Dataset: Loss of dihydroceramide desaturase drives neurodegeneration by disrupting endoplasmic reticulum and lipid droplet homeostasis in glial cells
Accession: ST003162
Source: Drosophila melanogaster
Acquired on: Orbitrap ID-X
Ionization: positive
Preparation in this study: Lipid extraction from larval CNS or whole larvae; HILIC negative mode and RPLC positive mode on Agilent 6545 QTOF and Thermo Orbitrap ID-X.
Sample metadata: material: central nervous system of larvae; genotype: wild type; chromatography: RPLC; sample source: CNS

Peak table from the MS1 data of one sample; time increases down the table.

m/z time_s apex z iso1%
590.445 580 3.0e4 - -
341.305 580 3.7e4 1 18
632.492 580 3.1e4 1 35
618.421 581 5.8e4 2 84
616.827 582 1.6e5 - -
1218.808 582 3.3e4 1 64
541.806 582 2.6e4 - -
852.721 583 3.0e4 - -
632.792 584 7.9e4 - -
769.547 584 3.0e4 2 92
462.967 589 6.1e4 - -
747.534 589 4.6e4 2 76
448.915 589 3.2e4 - -
420.920 589 3.0e4 - -
253.239 590 5.4e4 1 13
1174.782 591 4.7e4 1 61
547.403 591 2.5e4 - -
596.408 591 5.3e4 2 80
282.906 592 5.3e4 - -
304.888 592 4.4e4 - -
456.828 592 5.5e4 - -
725.521 592 5.9e4 1 34
814.773 594 6.3e4 - -
726.023 594 4.2e4 2 48
224.907 595 3.1e4 - -
225.207 597 9.3e4 - -
703.508 597 6.1e4 2 95
590.445 597 2.6e4 - -
461.273 597 2.7e4 - -
545.387 598 3.0e4 1 33
431.384 598 6.8e4 - -
534.436 598 3.1e4 1 47
430.370 598 3.9e4 - -
801.673 599 5.0e4 - -
511.361 599 4.6e4 1 31
574.395 599 3.3e4 2 59
1131.758 599 3.2e4 - -
462.967 600 1.2e5 - -
420.920 600 7.0e4 - -
471.264 600 5.6e4 - -
613.181 600 2.5e4 - -
453.254 600 7.9e4 1 27
448.915 600 6.6e4 - -
458.233 600 4.9e4 - -
408.855 600 2.8e4 - -
472.284 600 2.6e4 - -
1130.755 601 4.4e4 - -
787.658 601 1.6e5 - -
450.940 601 3.5e4 - -
819.570 601 3.0e4 1 38
406.329 601 2.7e4 - -
572.851 601 2.7e4 - -
764.606 602 1.3e5 - -
770.535 602 8.9e4 1 60
932.538 602 8.6e4 - -
397.271 602 8.3e4 1 26
940.756 602 6.7e4 - -
946.499 602 3.5e4 - -
792.517 602 2.6e4 1 62
376.342 602 1.5e5 1 28
763.566 602 1.5e5 1 43
741.640 602 1.4e5 - -
557.443 602 1.1e5 2 62
759.650 602 9.8e4 - -
557.249 602 7.6e4 - -
588.191 602 6.9e4 1 26
402.339 602 6.5e4 - -
781.576 602 5.8e4 1 61
736.597 602 4.8e4 2 82
918.774 602 4.8e4 - -
1078.772 602 4.3e4 - -
780.190 602 4.2e4 1 64
591.199 602 4.2e4 - -
257.074 602 3.6e4 - -
1116.719 602 3.4e4 - -
791.547 602 3.1e4 1 39
408.308 602 2.8e4 - -
285.279 602 2.5e4 - -
210.134 602 1.3e5 - -
742.810 602 1.0e5 - -
681.494 602 6.0e4 - -
431.909 602 5.2e4 - -
880.827 602 5.1e4 - -
749.190 602 4.7e4 1 29
460.258 602 4.6e4 1 31
1138.701 602 3.6e4 - -
764.155 602 2.7e4 1 52
322.210 602 2.6e4 - -
818.566 603 6.0e4 - -
502.305 603 2.5e4 - -
764.792 603 1.2e5 - -
408.893 603 8.5e4 - -
427.290 603 7.7e4 - -
1100.753 603 5.9e4 - -
954.519 603 3.6e4 - -
933.541 603 3.1e4 - -
785.599 603 3.0e4 1 55
1314.665 603 2.5e4 - -
902.808 604 8.4e4 - -
374.905 604 3.6e4 - -
